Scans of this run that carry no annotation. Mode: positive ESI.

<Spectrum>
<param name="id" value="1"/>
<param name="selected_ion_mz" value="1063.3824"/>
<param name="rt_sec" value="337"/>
<peak_mz>333.0463 499.1597 500.1694 542.1526 543.1555 544.1500 545.1513 584.1862 802.2512 803.2643</peak_mz>
<ab>150 264 61 76 999 433 109 105 119 180</ab>
</Spectrum>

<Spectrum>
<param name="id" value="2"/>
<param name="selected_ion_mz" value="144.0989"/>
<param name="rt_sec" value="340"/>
<peak_mz>91.0567 112.0194 113.0219 117.9686</peak_mz>
<ab>59 338 999 55</ab>
</Spectrum>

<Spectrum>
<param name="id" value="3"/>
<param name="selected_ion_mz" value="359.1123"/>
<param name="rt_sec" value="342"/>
<peak_mz>119.0274 136.0581 246.1160 261.1080 315.0388 333.0486 340.1234 356.0632 357.1342 359.1156</peak_mz>
<ab>58 82 62 50 60 245 81 85 222 999</ab>
</Spectrum>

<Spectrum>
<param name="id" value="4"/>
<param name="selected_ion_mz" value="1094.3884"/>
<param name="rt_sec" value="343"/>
<peak_mz>333.0550 468.0998 573.1602 574.1420 575.1600 576.1563 616.1715 834.2542 835.2723 852.2813</peak_mz>
<ab>129 183 116 125 999 257 119 263 257 147</ab>
</Spectrum>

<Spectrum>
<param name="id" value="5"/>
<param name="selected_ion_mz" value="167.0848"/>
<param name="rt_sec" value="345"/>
<peak_mz>94.0416 106.0610 107.0544 108.0642 113.0376 119.0476 121.0731 122.0730 123.0861 133.0681</peak_mz>
<ab>65 110 287 206 71 97 999 235 149 69</ab>
</Spectrum>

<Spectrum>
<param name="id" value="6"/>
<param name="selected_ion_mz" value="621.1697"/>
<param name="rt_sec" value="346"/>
<peak_mz>261.1282 287.0784 327.1320 333.0506 335.0680 361.0560 379.1474 382.1219 575.1680 621.1707</peak_mz>
<ab>316 478 273 369 270 999 264 279 518 282</ab>
</Spectrum>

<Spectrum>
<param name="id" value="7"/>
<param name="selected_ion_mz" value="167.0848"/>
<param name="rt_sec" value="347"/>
<peak_mz>93.0384 94.0627 107.0556 108.0667 121.0733 122.0781 149.0707</peak_mz>
<ab>89 145 365 303 999 364 66</ab>
</Spectrum>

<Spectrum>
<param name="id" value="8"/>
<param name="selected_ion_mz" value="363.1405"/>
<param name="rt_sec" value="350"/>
<peak_mz>121.0752 136.0559 216.0917 260.1209 331.1170 332.1201 344.1123 347.1176 361.1854 363.1401</peak_mz>
<ab>27 40 35 29 139 26 29 26 46 999</ab>
</Spectrum>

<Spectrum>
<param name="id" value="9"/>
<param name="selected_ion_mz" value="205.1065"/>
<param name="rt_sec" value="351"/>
<peak_mz>91.0473 103.0503 104.0576 105.0642 114.0400 120.0783 121.0802 130.0620 131.0478 132.0805</peak_mz>
<ab>267 999 101 226 107 932 82 80 58 95</ab>
</Spectrum>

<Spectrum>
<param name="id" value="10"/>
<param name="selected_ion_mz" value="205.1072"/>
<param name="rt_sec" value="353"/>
<peak_mz>91.0463 102.0412 103.0505 104.0536 105.0651 114.0392 117.0592 120.0781 131.0479 132.0790</peak_mz>
<ab>265 60 999 84 211 160 69 958 70 103</ab>
</Spectrum>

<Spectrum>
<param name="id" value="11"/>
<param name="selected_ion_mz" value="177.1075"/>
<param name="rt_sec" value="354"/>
<peak_mz>94.0627 103.0558 105.0626 106.0740 108.0269 109.0769 120.0534 130.0618 131.9681 132.0471</peak_mz>
<ab>149 274 999 311 122 159 132 132 68 125</ab>
</Spectrum>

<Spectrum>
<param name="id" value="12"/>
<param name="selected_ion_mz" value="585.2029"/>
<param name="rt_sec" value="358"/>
<peak_mz>269.0547 363.0880 388.0655 389.0749 390.0875 407.0902 408.1044 430.1055 431.1039 585.1990</peak_mz>
<ab>96 100 77 999 320 739 231 425 134 75</ab>
</Spectrum>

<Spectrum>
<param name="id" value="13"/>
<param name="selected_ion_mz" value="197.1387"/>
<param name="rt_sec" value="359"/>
<peak_mz>97.0383 98.0531 99.0608 100.0703 109.0815 124.1093 125.1127 141.1404 154.0721 169.1311</peak_mz>
<ab>102 999 62 287 63 431 85 96 104 152</ab>
</Spectrum>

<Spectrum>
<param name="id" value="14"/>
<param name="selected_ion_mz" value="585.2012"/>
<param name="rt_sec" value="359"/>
<peak_mz>269.0399 387.1046 389.0782 390.0716 391.0771 407.0905 408.0902 430.1039 431.1010 585.2031</peak_mz>
<ab>87 121 999 156 113 728 164 555 140 135</ab>
</Spectrum>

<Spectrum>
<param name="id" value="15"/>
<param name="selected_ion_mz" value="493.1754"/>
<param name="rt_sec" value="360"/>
<peak_mz>297.0581 298.0532 315.0603 316.0993 338.0791 465.1779 466.1688 475.1722 488.1970 491.1388</peak_mz>
<ab>635 241 595 223 559 999 176 181 292 345</ab>
</Spectrum>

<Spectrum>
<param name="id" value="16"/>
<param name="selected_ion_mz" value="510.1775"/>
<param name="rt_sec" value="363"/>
<peak_mz>283.1373 294.0708 296.0430 314.0498 337.0889 418.1514 446.1544 464.1724 482.1921 492.1577</peak_mz>
<ab>490 331 999 358 495 344 708 479 939 600</ab>
</Spectrum>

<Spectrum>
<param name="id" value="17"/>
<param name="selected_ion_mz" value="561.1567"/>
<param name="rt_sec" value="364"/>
<peak_mz>273.1169 280.0934 285.1161 321.1030 322.1342 336.1156 338.1001 465.1711 466.1532 558.2247</peak_mz>
<ab>636 596 741 838 580 628 596 999 991 596</ab>
</Spectrum>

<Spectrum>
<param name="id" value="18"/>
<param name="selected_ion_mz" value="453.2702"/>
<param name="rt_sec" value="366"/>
<peak_mz>86.0920 96.0399 113.0716 114.0693 227.1374 341.1418 409.1215 419.1621 435.2067 451.1540</peak_mz>
<ab>269 372 999 476 462 269 249 255 442 431</ab>
</Spectrum>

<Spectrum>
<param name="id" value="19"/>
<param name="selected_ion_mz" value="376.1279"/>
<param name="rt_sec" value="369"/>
<peak_mz>103.0508 111.0414 121.0619 122.0650 136.0630 266.0894 267.0917 374.1143</peak_mz>
<ab>100 133 544 56 51 999 95 110</ab>
</Spectrum>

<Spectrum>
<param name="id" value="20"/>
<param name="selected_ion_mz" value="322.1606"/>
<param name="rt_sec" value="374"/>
<peak_mz>105.0631 113.0254 119.0314 121.0661 136.0600 144.0408 304.1291 305.1116 320.0888 320.1627</peak_mz>
<ab>104 317 224 129 999 198 185 107 204 222</ab>
</Spectrum>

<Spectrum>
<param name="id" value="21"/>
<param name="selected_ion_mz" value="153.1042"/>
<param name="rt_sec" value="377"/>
<peak_mz>92.0375 102.0463 105.0198 107.0537 108.0646 120.0704 121.0629 123.0984 124.1068 135.0805</peak_mz>
<ab>100 83 120 999 206 78 43 73 83 284</ab>
</Spectrum>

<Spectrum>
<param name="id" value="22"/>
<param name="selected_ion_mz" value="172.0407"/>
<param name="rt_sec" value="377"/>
<peak_mz>46.9016 95.0401 98.1056 112.0143 114.0313 126.0322 127.0559 129.9007 130.0391</peak_mz>
<ab>83 143 214 291 125 999 274 65 190</ab>
</Spectrum>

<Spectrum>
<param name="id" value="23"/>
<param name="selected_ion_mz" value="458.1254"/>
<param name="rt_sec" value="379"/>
<peak_mz>277.1178 278.1474 280.1302 282.1339 305.0727 367.0826 422.1638 423.1725 440.1787 456.1862</peak_mz>
<ab>271 280 215 254 229 202 999 234 207 379</ab>
</Spectrum>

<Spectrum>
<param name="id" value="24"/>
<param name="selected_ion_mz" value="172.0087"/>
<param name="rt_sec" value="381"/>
<peak_mz>62.0168 99.0328 111.9972 112.9824 115.0674 117.0703 127.0626 129.9940 131.0056 153.9808</peak_mz>
<ab>999 341 594 474 348 367 272 461 291 215</ab>
</Spectrum>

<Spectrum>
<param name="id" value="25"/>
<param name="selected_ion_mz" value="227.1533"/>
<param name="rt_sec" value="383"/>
<peak_mz>86.0527 86.0882 94.0565 97.0345 98.0452 114.0682 121.0724 124.1075 136.1100 153.1370</peak_mz>
<ab>323 238 272 170 486 999 169 222 709 492</ab>
</Spectrum>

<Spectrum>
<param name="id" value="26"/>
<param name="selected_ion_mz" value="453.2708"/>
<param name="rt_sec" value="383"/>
<peak_mz>111.0884 114.0821 124.1090 126.1251 136.1100 143.0799 153.1392 154.1316 181.1385 227.1532</peak_mz>
<ab>113 999 460 97 542 77 379 74 87 198</ab>
</Spectrum>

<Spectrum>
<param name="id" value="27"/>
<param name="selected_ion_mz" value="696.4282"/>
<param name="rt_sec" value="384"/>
<peak_mz>153.1387 181.1372 227.1526 453.2704 454.2732</peak_mz>
<ab>64 75 104 999 316</ab>
</Spectrum>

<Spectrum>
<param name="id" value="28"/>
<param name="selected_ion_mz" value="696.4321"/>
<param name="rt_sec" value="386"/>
<peak_mz>153.1391 181.1384 227.1538 453.2704 454.2732 455.2736</peak_mz>
<ab>81 107 165 999 364 48</ab>
</Spectrum>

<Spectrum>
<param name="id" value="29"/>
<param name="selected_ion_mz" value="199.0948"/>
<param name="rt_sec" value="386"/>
<peak_mz>103.0490 126.0457 127.0515 128.0492 129.0409 146.0601 153.0609 154.0684 155.0595 181.0715</peak_mz>
<ab>226 261 999 777 215 126 137 294 538 348</ab>
</Spectrum>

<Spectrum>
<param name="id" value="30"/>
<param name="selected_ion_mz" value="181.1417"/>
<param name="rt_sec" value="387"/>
<peak_mz>91.0472 93.0632 94.0544 95.0621 102.0374 103.0487 104.0479 108.0413 121.0612 122.0682</peak_mz>
<ab>237 142 162 57 93 824 46 68 999 149</ab>
</Spectrum>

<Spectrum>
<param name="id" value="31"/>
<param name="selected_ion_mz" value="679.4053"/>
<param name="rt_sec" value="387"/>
<peak_mz>299.0750 408.0659 451.0583 452.0571 453.0595 453.2636 454.0459 454.1416 470.0724 493.0837</peak_mz>
<ab>114 108 205 999 350 188 142 110 130 305</ab>
</Spectrum>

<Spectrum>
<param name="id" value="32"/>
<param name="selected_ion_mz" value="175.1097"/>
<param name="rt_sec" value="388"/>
<peak_mz>89.1015 91.0525 97.0730 103.0099 104.0591 105.0591 112.9845 130.0627 130.9917 147.0852</peak_mz>
<ab>145 310 303 41 276 69 303 999 255 269</ab>
</Spectrum>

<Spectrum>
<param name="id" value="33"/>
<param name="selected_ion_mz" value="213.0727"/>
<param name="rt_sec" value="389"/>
<peak_mz>102.0484 113.0342 114.0324 115.0518 116.0453 129.0427 140.0492 141.0544 166.0797 167.0504</peak_mz>
<ab>57 388 174 227 72 58 999 155 44 167</ab>
</Spectrum>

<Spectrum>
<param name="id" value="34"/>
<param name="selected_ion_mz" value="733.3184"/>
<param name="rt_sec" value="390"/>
<peak_mz>299.0702 322.0817 506.1769 507.1858 508.1953 509.1949 524.1937 525.2102 548.2239 549.2171</peak_mz>
<ab>118 112 999 551 226 87 492 125 162 109</ab>
</Spectrum>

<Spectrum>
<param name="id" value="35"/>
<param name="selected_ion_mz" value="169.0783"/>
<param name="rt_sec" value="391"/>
<peak_mz>113.0303 114.0434 115.0516 116.0519 169.0773</peak_mz>
<ab>49 64 999 155 121</ab>
</Spectrum>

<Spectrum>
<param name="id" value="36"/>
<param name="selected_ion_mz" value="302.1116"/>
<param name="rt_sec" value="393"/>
<peak_mz>103.0507 105.0660 107.0741 108.0457 130.0622 283.1187 284.1092 285.1228 286.1096 300.1384</peak_mz>
<ab>271 239 116 149 999 183 241 194 155 360</ab>
</Spectrum>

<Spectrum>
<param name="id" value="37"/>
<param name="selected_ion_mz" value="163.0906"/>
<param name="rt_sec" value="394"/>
<peak_mz>95.0293 105.0675 106.0699 120.0601 121.1033 126.0399</peak_mz>
<ab>223 999 204 130 46 62</ab>
</Spectrum>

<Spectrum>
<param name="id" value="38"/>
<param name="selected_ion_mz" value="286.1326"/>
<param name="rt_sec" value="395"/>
<peak_mz>91.0492 92.0523 94.0312 103.0477 119.0386 136.0585 137.0468 151.0784 268.1148 286.1286</peak_mz>
<ab>404 119 66 119 509 999 101 67 89 161</ab>
</Spectrum>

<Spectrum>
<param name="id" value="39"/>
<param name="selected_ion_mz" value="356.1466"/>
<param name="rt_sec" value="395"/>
<peak_mz>96.0355 105.0658 119.0292 121.0296 131.0649 136.0603 137.0571 293.1277 337.1053 338.0895</peak_mz>
<ab>90 94 139 83 102 999 108 141 112 101</ab>
</Spectrum>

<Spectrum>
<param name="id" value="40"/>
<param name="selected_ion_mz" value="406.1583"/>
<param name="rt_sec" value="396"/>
<peak_mz>105.0313 271.1118 273.0810 347.1271 364.1243 386.1542 387.1540 388.1449 404.1721 406.1601</peak_mz>
<ab>218 358 407 455 223 239 239 329 727 999</ab>
</Spectrum>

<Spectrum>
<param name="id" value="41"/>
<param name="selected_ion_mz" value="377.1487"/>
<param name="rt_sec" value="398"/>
<peak_mz>103.0558 130.0601 136.0634 277.1104 283.1047 339.1577 358.1373 361.1117 375.1519 377.1487</peak_mz>
<ab>40 67 78 43 62 40 63 40 111 999</ab>
</Spectrum>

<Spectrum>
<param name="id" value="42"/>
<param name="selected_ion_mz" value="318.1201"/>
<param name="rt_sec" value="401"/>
<peak_mz>111.0428 112.0480 135.0686 162.0748 270.1200 271.1234 285.0518 298.1129 299.1203 300.1145</peak_mz>
<ab>999 90 121 331 118 111 113 539 255 137</ab>
</Spectrum>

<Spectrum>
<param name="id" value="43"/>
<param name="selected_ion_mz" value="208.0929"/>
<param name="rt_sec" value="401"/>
<peak_mz>94.0351 102.0816 103.0528 105.0689 106.0724 109.0644 119.0374 121.0721 122.0621 145.0678</peak_mz>
<ab>261 234 547 999 501 319 327 408 229 193</ab>
</Spectrum>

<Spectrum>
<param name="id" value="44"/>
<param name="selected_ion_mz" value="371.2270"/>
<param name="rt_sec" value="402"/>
<peak_mz>101.0484 109.0706 111.0418 130.0649 278.0848 351.1385 352.1404 353.1495 354.1451 369.1455</peak_mz>
<ab>84 92 94 137 91 275 157 113 121 999</ab>
</Spectrum>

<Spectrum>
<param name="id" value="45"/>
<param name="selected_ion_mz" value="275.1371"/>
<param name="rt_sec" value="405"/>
<peak_mz>91.0495 103.0517 104.0511 109.0608 110.0579 120.0782 122.0279 255.1115 259.1012 273.1187</peak_mz>
<ab>89 223 97 82 140 260 62 140 78 999</ab>
</Spectrum>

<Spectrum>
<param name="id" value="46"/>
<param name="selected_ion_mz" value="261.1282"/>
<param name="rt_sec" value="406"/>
<peak_mz>91.0500 92.0521 93.0629 98.0427 103.0506 104.0549 107.0480 120.0779 121.0825</peak_mz>
<ab>90 40 52 55 957 77 59 999 121</ab>
</Spectrum>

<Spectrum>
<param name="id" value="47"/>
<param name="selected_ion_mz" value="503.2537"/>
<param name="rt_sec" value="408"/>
<peak_mz>120.0785 261.1235 262.1248</peak_mz>
<ab>294 999 161</ab>
</Spectrum>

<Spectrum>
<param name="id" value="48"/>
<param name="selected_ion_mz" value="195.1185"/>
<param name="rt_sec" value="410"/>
<peak_mz>93.0513 94.0595 108.0718 109.0766 121.0746 122.0737 135.0925 136.0988 149.1060 195.1165</peak_mz>
<ab>193 999 237 191 297 120 555 304 368 159</ab>
</Spectrum>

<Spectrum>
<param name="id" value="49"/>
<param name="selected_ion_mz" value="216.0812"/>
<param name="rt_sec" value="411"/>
<peak_mz>97.0056 98.0063 99.0227 112.0176 113.0280 115.0532 117.0501 120.0735 126.0357 127.0452</peak_mz>
<ab>188 102 298 541 686 305 122 132 999 192</ab>
</Spectrum>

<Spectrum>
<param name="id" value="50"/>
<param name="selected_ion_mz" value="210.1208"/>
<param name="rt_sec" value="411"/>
<peak_mz>91.0491 92.0538 94.0585 95.0451 98.0506 103.0511 107.0472 108.0514 119.0456 151.0759</peak_mz>
<ab>999 152 89 230 68 100 365 148 346 736</ab>
</Spectrum>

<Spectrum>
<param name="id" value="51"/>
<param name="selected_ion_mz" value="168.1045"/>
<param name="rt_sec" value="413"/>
<peak_mz>89.0301 93.0598 94.0496 109.0649 113.0432 115.0545 116.0549 123.0523 140.1358 166.0357</peak_mz>
<ab>211 83 72 92 125 999 228 136 100 109</ab>
</Spectrum>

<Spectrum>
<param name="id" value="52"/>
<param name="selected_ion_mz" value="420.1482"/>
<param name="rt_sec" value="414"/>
<peak_mz>91.0474 119.0485 151.0744 263.0814 323.1239 361.1741 374.1406 401.1138 418.1436 420.1472</peak_mz>
<ab>43 71 50 44 41 42 56 37 83 999</ab>
</Spectrum>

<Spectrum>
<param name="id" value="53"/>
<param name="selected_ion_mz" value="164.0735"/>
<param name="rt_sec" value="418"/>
<peak_mz>91.0449 95.0300 96.0358 103.0485 105.0675 108.0455 120.0427 121.0464 146.0602 164.0727</peak_mz>
<ab>73 999 120 91 259 255 369 322 96 293</ab>
</Spectrum>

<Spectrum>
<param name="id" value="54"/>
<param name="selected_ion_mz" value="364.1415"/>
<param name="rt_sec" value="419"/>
<peak_mz>103.0484 115.0508 119.0310 128.0594 129.0625 136.0614 183.0829 244.0804 362.1573 364.1429</peak_mz>
<ab>88 99 191 203 109 185 85 70 47 999</ab>
</Spectrum>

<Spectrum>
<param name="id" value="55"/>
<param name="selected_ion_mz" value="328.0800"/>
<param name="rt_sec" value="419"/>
<peak_mz>108.0447 164.0757 269.0656 282.0777 309.1362 310.0702 311.0741 326.1453</peak_mz>
<ab>64 50 65 134 42 999 210 51</ab>
</Spectrum>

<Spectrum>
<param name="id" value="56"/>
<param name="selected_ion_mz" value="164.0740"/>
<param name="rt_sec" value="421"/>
<peak_mz>91.0480 94.0250 95.0311 96.0349 105.0653 108.0433 117.0560 120.0427 121.0466 122.0549</peak_mz>
<ab>180 79 999 184 73 175 64 443 152 105</ab>
</Spectrum>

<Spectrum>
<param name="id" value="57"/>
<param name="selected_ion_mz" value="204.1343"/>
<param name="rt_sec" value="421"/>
<peak_mz>92.0175 94.0381 103.0463 105.0633 109.0467 119.0311 120.0340 136.0599 137.0571 148.0596</peak_mz>
<ab>86 46 49 164 74 587 64 999 102 60</ab>
</Spectrum>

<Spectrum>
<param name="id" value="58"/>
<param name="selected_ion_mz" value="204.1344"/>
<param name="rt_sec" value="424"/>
<peak_mz>92.0185 105.0676 109.0451 119.0321 136.0608 137.0538 148.0609</peak_mz>
<ab>52 69 44 487 999 106 83</ab>
</Spectrum>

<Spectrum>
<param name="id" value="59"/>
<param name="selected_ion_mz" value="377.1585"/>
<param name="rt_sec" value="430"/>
<peak_mz>216.0890 345.1302 346.1320 377.1564</peak_mz>
<ab>42 651 101 999</ab>
</Spectrum>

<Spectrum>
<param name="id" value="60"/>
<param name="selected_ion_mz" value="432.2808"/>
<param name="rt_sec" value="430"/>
<peak_mz>133.0812 136.0595 277.1502 283.1663 327.2054 371.2331 413.1371 415.2514 416.2634 430.1861</peak_mz>
<ab>95 54 58 53 65 196 52 999 121 52</ab>
</Spectrum>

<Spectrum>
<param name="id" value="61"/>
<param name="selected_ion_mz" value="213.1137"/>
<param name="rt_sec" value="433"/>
<peak_mz>115.0513 116.0530 140.0466 195.0953</peak_mz>
<ab>999 108 133 44</ab>
</Spectrum>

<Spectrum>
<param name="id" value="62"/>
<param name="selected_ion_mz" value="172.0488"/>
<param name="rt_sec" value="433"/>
<peak_mz>84.9937 97.0023 99.0128 102.0404 112.0214 113.0251 126.0341 127.0286 128.0221 144.0707</peak_mz>
<ab>77 284 123 116 692 569 999 75 80 48</ab>
</Spectrum>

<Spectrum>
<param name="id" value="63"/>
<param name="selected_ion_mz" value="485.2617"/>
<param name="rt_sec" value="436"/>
<peak_mz>104.0614 108.0426 132.1016 243.1215 261.1147 307.0964 316.1109 467.1427 469.1461 483.2038</peak_mz>
<ab>149 182 334 285 999 243 133 161 122 334</ab>
</Spectrum>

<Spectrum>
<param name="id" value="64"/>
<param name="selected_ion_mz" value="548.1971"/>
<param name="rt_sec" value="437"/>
<peak_mz>261.1161 286.1041 288.0901 289.1218 290.1045 304.1659 333.0687 366.1298 397.0997 546.2001</peak_mz>
<ab>539 303 999 449 287 214 265 212 252 292</ab>
</Spectrum>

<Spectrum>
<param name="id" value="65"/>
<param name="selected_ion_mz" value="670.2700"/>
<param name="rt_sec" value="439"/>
<peak_mz>120.0771 261.1295 280.0919 299.0760 317.0830 340.1007 381.1361 390.0699 408.1654 411.1602</peak_mz>
<ab>342 407 999 227 399 272 500 216 292 239</ab>
</Spectrum>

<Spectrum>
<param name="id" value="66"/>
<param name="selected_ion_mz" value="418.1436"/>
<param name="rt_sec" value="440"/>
<peak_mz>261.1260 281.1065 282.1259 283.0993 288.0789 317.0346 354.1596 383.1398 401.1310 416.1669</peak_mz>
<ab>999 658 944 774 813 759 867 681 689 875</ab>
</Spectrum>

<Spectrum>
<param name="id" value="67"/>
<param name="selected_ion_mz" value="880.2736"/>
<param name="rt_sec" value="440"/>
<peak_mz>315.0321 317.0650 319.0613 333.0440 361.0462 362.0410 363.0593 374.0688 575.1542 576.1575</peak_mz>
<ab>387 346 350 658 999 366 316 316 470 441</ab>
</Spectrum>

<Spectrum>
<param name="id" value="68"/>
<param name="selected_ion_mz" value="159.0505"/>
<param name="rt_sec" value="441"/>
<peak_mz>103.0459 104.0473</peak_mz>
<ab>999 328</ab>
</Spectrum>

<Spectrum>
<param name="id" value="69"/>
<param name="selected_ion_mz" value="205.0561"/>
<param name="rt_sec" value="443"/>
<peak_mz>99.0306 102.0399 103.0525 104.0467 105.0665 106.0725 119.0433 131.0487 136.0595 148.0609</peak_mz>
<ab>65 86 999 78 579 128 52 107 75 71</ab>
</Spectrum>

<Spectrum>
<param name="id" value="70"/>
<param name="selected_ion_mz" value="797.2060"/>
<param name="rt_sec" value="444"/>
<peak_mz>316.0639 333.0426 343.1068 349.0657 351.0584 356.0630 537.1023 538.0900 539.0085 579.1902</peak_mz>
<ab>603 517 396 402 471 557 964 999 413 413</ab>
</Spectrum>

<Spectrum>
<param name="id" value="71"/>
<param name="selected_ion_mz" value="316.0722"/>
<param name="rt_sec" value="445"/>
<peak_mz>130.0661 270.0867 271.0938 283.1064 316.0755</peak_mz>
<ab>41 999 165 155 581</ab>
</Spectrum>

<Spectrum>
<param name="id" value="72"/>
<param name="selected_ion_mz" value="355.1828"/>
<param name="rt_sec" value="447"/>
<peak_mz>266.1238 278.0554 309.1792 319.1678 320.1685 328.1086 336.1135 337.1640 339.1281 353.1353</peak_mz>
<ab>172 160 653 999 156 172 229 172 188 676</ab>
</Spectrum>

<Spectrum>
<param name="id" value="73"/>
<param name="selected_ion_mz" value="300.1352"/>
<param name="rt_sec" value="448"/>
<peak_mz>113.0691 130.0627 132.0456 282.1212 283.1241 300.1315</peak_mz>
<ab>43 287 85 999 155 594</ab>
</Spectrum>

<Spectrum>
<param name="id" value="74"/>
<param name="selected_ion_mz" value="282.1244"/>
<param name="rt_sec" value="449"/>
<peak_mz>103.0448 105.0642 108.0801 110.9811 115.0421 119.0339 130.0582 262.0950 264.9809 280.0935</peak_mz>
<ab>999 465 276 491 308 265 551 772 292 281</ab>
</Spectrum>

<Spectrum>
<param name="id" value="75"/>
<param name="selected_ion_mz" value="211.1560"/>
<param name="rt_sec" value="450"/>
<peak_mz>97.0470 98.0525 108.0791 109.0799 110.0563 114.0864 138.1257 139.1251 154.0725 155.1518</peak_mz>
<ab>275 719 137 187 200 999 391 135 149 180</ab>
</Spectrum>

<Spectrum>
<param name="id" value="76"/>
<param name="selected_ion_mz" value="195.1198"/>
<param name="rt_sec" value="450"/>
<peak_mz>94.0587 95.0576 107.0597 108.0638 121.0735 122.0828 123.0882 133.0735 135.0885 149.1071</peak_mz>
<ab>186 231 561 452 904 534 843 139 229 999</ab>
</Spectrum>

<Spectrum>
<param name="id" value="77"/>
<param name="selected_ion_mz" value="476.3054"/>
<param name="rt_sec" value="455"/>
<peak_mz>133.0815 300.1313 301.1371 371.2195 415.2531 456.1855 459.2751 460.2831 461.1704 474.2123</peak_mz>
<ab>90 134 71 111 182 178 999 209 78 745</ab>
</Spectrum>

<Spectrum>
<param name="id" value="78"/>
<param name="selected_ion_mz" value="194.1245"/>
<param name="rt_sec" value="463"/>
<peak_mz>91.0489 93.0651 102.0406 103.0499 104.0536 105.0650 121.0621 122.0667</peak_mz>
<ab>149 53 58 406 49 49 999 143</ab>
</Spectrum>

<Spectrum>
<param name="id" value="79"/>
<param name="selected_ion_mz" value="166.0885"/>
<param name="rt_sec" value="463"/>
<peak_mz>96.0688 103.0516 104.0783 105.0629 106.0566 108.0334 109.0482 110.0463 113.0414 120.0739</peak_mz>
<ab>141 213 158 999 118 184 138 121 118 170</ab>
</Spectrum>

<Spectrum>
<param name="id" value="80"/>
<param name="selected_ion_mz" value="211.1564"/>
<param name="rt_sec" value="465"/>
<peak_mz>98.0541 99.0637 109.0813 114.0890 125.0676 127.0858 138.1264 154.0732 155.1522 183.1513</peak_mz>
<ab>999 58 60 292 57 60 221 122 121 66</ab>
</Spectrum>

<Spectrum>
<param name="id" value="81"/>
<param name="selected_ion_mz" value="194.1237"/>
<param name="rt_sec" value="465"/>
<peak_mz>91.0481 93.0649 102.0451 103.0509 104.0538 105.0657 121.0621 122.0650</peak_mz>
<ab>128 65 49 430 72 40 999 112</ab>
</Spectrum>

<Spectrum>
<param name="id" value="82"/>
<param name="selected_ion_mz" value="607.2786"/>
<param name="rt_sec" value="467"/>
<peak_mz>283.0735 301.0876 324.0981 325.0975 369.1339 397.1419 415.1650 438.1710 493.2193 605.2328</peak_mz>
<ab>657 335 634 222 519 999 192 333 187 311</ab>
</Spectrum>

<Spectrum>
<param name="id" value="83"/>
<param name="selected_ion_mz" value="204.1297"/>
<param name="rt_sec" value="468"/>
<peak_mz>97.0485 103.0507 105.0703 108.0861 115.0429 116.0584 117.0510 124.1056 130.0552 132.0961</peak_mz>
<ab>107 394 999 99 134 107 123 96 116 107</ab>
</Spectrum>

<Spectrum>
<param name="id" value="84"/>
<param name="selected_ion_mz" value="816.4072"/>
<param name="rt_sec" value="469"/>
<peak_mz>283.0703 324.1020 397.1436 476.2068 477.2151 478.2053 517.2326 607.2822 608.2757 609.2771</peak_mz>
<ab>459 405 471 982 680 238 202 999 358 168</ab>
</Spectrum>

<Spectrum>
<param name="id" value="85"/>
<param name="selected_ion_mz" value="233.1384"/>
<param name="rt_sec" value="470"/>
<peak_mz>100.0323 101.0167 112.0646 115.0452 121.0581 125.0085 130.0554 131.0661 144.0393 148.0907</peak_mz>
<ab>999 759 165 146 152 143 230 282 201 143</ab>
</Spectrum>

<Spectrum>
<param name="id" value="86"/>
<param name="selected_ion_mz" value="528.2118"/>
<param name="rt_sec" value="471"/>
<peak_mz>136.0615 300.1271 315.1243 318.1519 320.1495 337.0864 352.1309 355.0970 378.1087 526.1895</peak_mz>
<ab>607 857 513 501 474 999 598 655 534 814</ab>
</Spectrum>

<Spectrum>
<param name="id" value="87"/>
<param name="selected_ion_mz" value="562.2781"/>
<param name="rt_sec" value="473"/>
<peak_mz>267.0809 300.1419 311.0940 352.1082 353.1496 476.1905 493.2011 516.2272 544.2089 560.1579</peak_mz>
<ab>549 592 999 724 557 604 694 574 613 973</ab>
</Spectrum>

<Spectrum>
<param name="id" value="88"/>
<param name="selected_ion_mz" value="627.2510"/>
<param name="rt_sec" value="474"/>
<peak_mz>283.0817 300.1410 301.1116 372.1123 413.1422 417.1069 492.1945 493.1992 516.2018 625.2237</peak_mz>
<ab>536 410 245 819 290 999 220 448 207 209</ab>
</Spectrum>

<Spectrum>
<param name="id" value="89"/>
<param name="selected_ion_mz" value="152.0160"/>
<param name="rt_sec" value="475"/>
<peak_mz>94.0727 96.0451 96.9993 107.0467 108.0754 124.1363 135.0724</peak_mz>
<ab>348 291 240 999 626 202 234</ab>
</Spectrum>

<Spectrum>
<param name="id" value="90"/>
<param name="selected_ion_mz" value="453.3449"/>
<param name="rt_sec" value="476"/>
<peak_mz>107.0422 114.0847 136.0982 266.1009 277.1011 278.1123 435.3304 436.3437 437.1559 451.2045</peak_mz>
<ab>114 185 122 145 125 114 999 163 118 353</ab>
</Spectrum>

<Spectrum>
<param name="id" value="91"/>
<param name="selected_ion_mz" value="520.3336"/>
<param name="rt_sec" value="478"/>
<peak_mz>136.0627 277.1241 311.1004 346.1613 349.0731 350.1461 353.2201 503.3023 504.3112 518.2274</peak_mz>
<ab>111 96 101 453 92 93 100 999 367 178</ab>
</Spectrum>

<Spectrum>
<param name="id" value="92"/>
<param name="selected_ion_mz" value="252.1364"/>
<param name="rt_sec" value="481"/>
<peak_mz>91.0490 92.0504 95.0423 103.0513 106.0379 107.0441 115.0531 119.0457 123.0415 136.0757</peak_mz>
<ab>999 135 524 166 150 323 135 374 145 532</ab>
</Spectrum>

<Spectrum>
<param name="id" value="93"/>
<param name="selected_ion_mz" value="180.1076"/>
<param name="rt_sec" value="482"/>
<peak_mz>91.0462 93.0612 102.0489 103.0513 104.0676 105.0645 106.0627 107.0561 121.0618 122.0666</peak_mz>
<ab>180 103 59 459 55 53 53 56 999 161</ab>
</Spectrum>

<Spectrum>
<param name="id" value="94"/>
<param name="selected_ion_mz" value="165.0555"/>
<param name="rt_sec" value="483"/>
<peak_mz>93.0508 103.0417 104.0496 105.0644 106.0710 118.0674 120.0427 134.0713 147.0410 148.0733</peak_mz>
<ab>109 82 285 999 249 61 75 75 128 91</ab>
</Spectrum>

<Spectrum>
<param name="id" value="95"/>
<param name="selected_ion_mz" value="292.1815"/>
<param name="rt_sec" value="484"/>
<peak_mz>105.0413 106.0343 119.0367 133.0462 136.0664 137.0643 263.0889 273.1102 290.1147 292.1783</peak_mz>
<ab>218 68 127 76 81 55 130 76 70 999</ab>
</Spectrum>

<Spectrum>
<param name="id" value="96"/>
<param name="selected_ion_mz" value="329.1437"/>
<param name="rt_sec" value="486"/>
<peak_mz>96.0448 108.0442 109.0474 262.1037 282.1220 300.1332 301.1310 310.0992 311.1370 312.1460</peak_mz>
<ab>226 575 209 423 816 627 221 180 999 250</ab>
</Spectrum>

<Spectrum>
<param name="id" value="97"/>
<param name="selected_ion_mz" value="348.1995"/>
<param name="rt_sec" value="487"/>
<peak_mz>105.0559 121.0722 128.1021 132.0931 316.1777 317.1599 318.1621 331.1294 333.1509 346.1679</peak_mz>
<ab>340 421 607 348 472 553 523 860 549 999</ab>
</Spectrum>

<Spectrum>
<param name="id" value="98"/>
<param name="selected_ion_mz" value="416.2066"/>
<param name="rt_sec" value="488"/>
<peak_mz>94.0332 121.0702 136.0568 280.0999 283.1009 397.1374 398.1618 401.1053 414.1425 416.2036</peak_mz>
<ab>62 61 55 53 127 84 65 73 78 999</ab>
</Spectrum>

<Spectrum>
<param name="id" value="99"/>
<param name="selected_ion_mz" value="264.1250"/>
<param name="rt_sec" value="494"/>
<peak_mz>94.0552 95.0552 103.0559 119.0357 120.0788 128.0539 129.0470 130.0598 262.0739 264.1253</peak_mz>
<ab>155 165 405 126 736 205 221 165 999 529</ab>
</Spectrum>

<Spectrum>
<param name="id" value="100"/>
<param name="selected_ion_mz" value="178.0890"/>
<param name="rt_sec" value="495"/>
<peak_mz>91.0485 92.0449 103.0549 104.0422 105.0643 117.0515 118.0607 119.0747 121.0632 152.1115</peak_mz>
<ab>999 82 222 82 275 166 752 95 313 126</ab>
</Spectrum>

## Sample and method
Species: Niallia circulans
Acquired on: micrOTOF-Q II
Preparation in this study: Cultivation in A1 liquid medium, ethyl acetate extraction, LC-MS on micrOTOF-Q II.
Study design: Marine bacterial isolates were grown in A1 liquid medium and extracted with ethyl acetate for molecular networking. The runs cover different isolates plus a medium control.
Run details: medium: A1 liquid medium; extract: ethyl acetate; material: culture extract
Study: Dataset Creation from GNPS Molcular Networking - LOTE03
Repository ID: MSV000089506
